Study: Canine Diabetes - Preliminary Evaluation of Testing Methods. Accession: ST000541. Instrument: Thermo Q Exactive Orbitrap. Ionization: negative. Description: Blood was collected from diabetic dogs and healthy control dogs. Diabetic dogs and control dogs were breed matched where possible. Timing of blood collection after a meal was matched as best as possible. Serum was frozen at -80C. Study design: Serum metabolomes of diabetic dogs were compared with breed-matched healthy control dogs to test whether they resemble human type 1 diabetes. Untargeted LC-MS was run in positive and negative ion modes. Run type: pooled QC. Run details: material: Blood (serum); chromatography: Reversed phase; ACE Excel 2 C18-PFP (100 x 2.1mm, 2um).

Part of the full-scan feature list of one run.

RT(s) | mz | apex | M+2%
134 | 135.012 | 3.7e6 | 4
134 | 233.010 | 3.3e5 | 7
134 | 96.960 | 5.4e5 | -
134 | 96.969 | 5.0e5 | -
134 | 122.976 | 3.2e5 | -
135 | 124.991 | 1.1e6 | -
135 | 108.996 | 6.5e5 | -
136 | 72.992 | 3.8e5 | -
136 | 121.033 | 6.6e6 | -
136 | 117.019 | 4.2e5 | -
139 | 172.940 | 2.8e5 | -
152 | 220.939 | 1.7e6 | -
203 | 186.087 | 4.7e5 | -
228 | 142.051 | 1.0e6 | -
236 | 110.970 | 1.5e6 | -
276 | 90.992 | 5.4e5 | -
285 | 306.925 | 1.2e6 | -
286 | 262.936 | 5.5e5 | -
290 | 312.943 | 3.4e5 | -
294 | 228.960 | 4.1e5 | -
314 | 200.965 | 3.2e6 | -
318 | 88.988 | 6.2e7 | -
318 | 116.983 | 6.3e6 | -
322 | 134.994 | 3.1e5 | -
366 | 85.004 | 1.6e6 | -
376 | 170.092 | 8.1e5 | -
376 | 164.072 | 3.6e5 | -
376 | 72.993 | 7.0e5 | -
376 | 100.004 | 1.6e6 | -
376 | 130.015 | 6.0e5 | -
376 | 103.003 | 3.8e5 | -
396 | 84.009 | 4.3e5 | -
396 | 88.004 | 9.5e5 | -
413 | 83.025 | 1.1e6 | -
413 | 114.020 | 2.7e5 | -
414 | 193.017 | 9.6e5 | 4
414 | 147.012 | 4.6e5 | -
414 | 165.023 | 3.3e5 | -
414 | 141.031 | 2.9e5 | -
436 | 111.009 | 4.2e6 | 1
436 | 295.049 | 3.9e6 | 4
436 | 173.009 | 3.9e6 | 1
436 | 160.842 | 7.5e5 | -
436 | 363.037 | 6.1e5 | 5
438 | 132.868 | 7.4e5 | -
438 | 136.863 | 2.8e5 | -
438 | 134.865 | 7.7e5 | -
441 | 295.049 | 2.3e7 | 4
441 | 160.842 | 1.2e6 | 94
441 | 363.037 | 1.2e6 | 4
441 | 111.008 | 3.5e5 | -
441 | 164.836 | 3.4e5 | -
441 | 379.002 | 3.3e5 | -
456 | 242.943 | 5.1e5 | -
458 | 342.076 | 3.1e5 | -
458 | 497.163 | 2.8e5 | 8
458 | 206.101 | 1.4e7 | 1
458 | 274.089 | 3.4e6 | 2
458 | 203.083 | 2.5e6 | -
458 | 413.210 | 1.2e6 | 8
458 | 435.192 | 9.6e5 | 8
458 | 336.059 | 6.6e5 | 3
458 | 205.095 | 4.6e5 | -
458 | 264.060 | 4.6e5 | 31
458 | 410.191 | 3.7e5 | -
458 | 432.173 | 2.8e5 | 27
458 | 271.070 | 5.4e5 | -
467 | 106.041 | 3.5e5 | -
486 | 102.957 | 4.7e5 | -
487 | 218.101 | 4.0e5 | -
489 | 164.927 | 5.8e5 | -
490 | 165.019 | 4.9e5 | -
494 | 111.009 | 4.6e5 | -
494 | 173.009 | 2.8e5 | -
495 | 232.117 | 4.2e5 | -
505 | 323.044 | 1.1e6 | 4
507 | 242.943 | 6.2e5 | -
510 | 170.871 | 2.7e5 | -
510 | 160.842 | 1.8e6 | -
510 | 162.839 | 1.6e6 | -
510 | 164.836 | 5.0e5 | -
511 | 487.155 | 2.1e6 | 5
511 | 322.052 | 5.3e5 | -
511 | 232.082 | 1.5e8 | 2
511 | 158.009 | 2.1e7 | 1
511 | 115.003 | 1.9e6 | -
511 | 114.019 | 1.3e6 | -
511 | 316.035 | 9.4e5 | -
511 | 71.013 | 3.6e5 | -
511 | 300.070 | 3.7e6 | 2
511 | 290.041 | 5.0e5 | -
512 | 160.842 | 1.6e6 | 93
512 | 164.836 | 4.6e5 | -
514 | 173.082 | 1.4e6 | 1
516 | 164.927 | 5.8e5 | -
518 | 209.045 | 4.9e5 | 2
519 | 242.943 | 6.4e5 | -
523 | 361.223 | 6.0e5 | 3
526 | 171.066 | 6.0e5 | 1
530 | 174.956 | 5.0e6 | -
541 | 361.223 | 7.4e5 | 3
554 | 187.097 | 4.7e6 | 1
554 | 209.079 | 5.5e5 | 1
561 | 102.957 | 5.1e5 | -
569 | 343.212 | 2.7e5 | -
576 | 180.973 | 4.8e5 | -
583 | 88.988 | 4.3e5 | -
584 | 106.041 | 8.0e5 | -
584 | 88.988 | 6.0e5 | -
590 | 88.988 | 5.6e5 | -
591 | 201.113 | 7.5e5 | 1
592 | 106.041 | 9.6e5 | -
592 | 88.988 | 4.3e5 | -
595 | 88.988 | 3.0e5 | -
598 | 209.037 | 6.1e5 | 1
598 | 226.027 | 4.3e5 | 2
598 | 141.050 | 1.0e7 | 1
598 | 305.088 | 6.6e5 | 3
599 | 140.043 | 7.6e5 | -
602 | 173.118 | 3.9e5 | -
602 | 319.130 | 5.2e5 | 3
603 | 88.988 | 4.9e5 | -
604 | 347.244 | 2.8e5 | -
618 | 196.025 | 2.5e6 | 1
623 | 83.025 | 8.2e5 | -
626 | 215.129 | 4.6e5 | -
626 | 109.041 | 3.0e5 | -
628 | 449.276 | 6.5e5 | 5
633 | 181.087 | 4.4e5 | -
633 | 242.176 | 1.0e6 | 1
633 | 168.030 | 6.2e5 | 2
636 | 449.276 | 6.6e5 | 5
637 | 225.150 | 9.3e5 | 1
641 | 335.125 | 3.5e5 | 3
652 | 360.098 | 8.0e5 | -
653 | 230.140 | 5.6e7 | 1
653 | 483.269 | 2.9e6 | 5
653 | 288.098 | 9.4e5 | -
653 | 266.116 | 3.0e5 | 38
653 | 156.067 | 9.5e7 | 1
653 | 298.127 | 5.6e6 | 2
653 | 461.287 | 1.2e6 | -
653 | 276.145 | 7.1e5 | -
653 | 157.064 | 3.4e5 | -
653 | 551.256 | 3.1e5 | -
653 | 326.128 | 3.0e5 | -
653 | 84.081 | 2.9e5 | -
653 | 366.114 | 7.0e5 | -
653 | 315.117 | 4.8e5 | -
653 | 290.095 | 2.7e5 | -
657 | 329.233 | 5.3e6 | 3
657 | 397.220 | 4.2e5 | 4
659 | 229.144 | 2.7e5 | -
660 | 102.957 | 5.0e5 | -
662 | 106.041 | 1.6e6 | -
664 | 329.233 | 5.3e6 | 3
664 | 397.220 | 4.3e5 | 3
665 | 449.276 | 3.6e5 | 5
671 | 288.145 | 7.4e5 | 2
671 | 146.939 | 4.7e5 | -
671 | 214.072 | 3.4e5 | -
673 | 190.928 | 6.9e5 | -
673 | 169.087 | 1.3e6 | 1
675 | 213.015 | 7.8e5 | 1
677 | 227.129 | 3.4e5 | -
678 | 288.145 | 5.8e5 | 2
678 | 214.072 | 4.0e5 | -
683 | 192.929 | 3.0e5 | -
684 | 146.923 | 3.2e5 | -
686 | 91.003 | 9.6e6 | -
686 | 433.093 | 5.1e5 | -
686 | 160.842 | 3.6e5 | -
687 | 339.112 | 1.1e6 | -
687 | 399.122 | 3.1e5 | -
687 | 401.111 | 4.1e5 | -
687 | 303.135 | 1.0e8 | 2
687 | 229.062 | 8.6e7 | 1
687 | 607.277 | 2.9e7 | 8
687 | 629.259 | 6.1e6 | 8
687 | 142.066 | 1.5e6 | -
687 | 186.056 | 1.3e6 | -
687 | 349.140 | 1.1e6 | -
687 | 372.126 | 8.5e5 | -
687 | 955.385 | 4.8e5 | 14
687 | 130.066 | 3.0e5 | -
688 | 341.109 | 3.4e5 | -
688 | 88.988 | 2.8e5 | -
688 | 371.122 | 4.2e6 | -
688 | 83.025 | 6.6e5 | -
688 | 107.036 | 3.4e5 | -
688 | 106.041 | 1.7e6 | -
688 | 109.041 | 3.4e5 | -
689 | 361.094 | 6.4e5 | -
689 | 439.109 | 4.1e5 | -
690 | 243.160 | 3.1e5 | -
691 | 174.956 | 3.1e6 | -
692 | 190.928 | 6.4e5 | -
692 | 164.927 | 3.1e5 | -
692 | 102.957 | 5.0e5 | -
694 | 242.943 | 3.8e5 | -
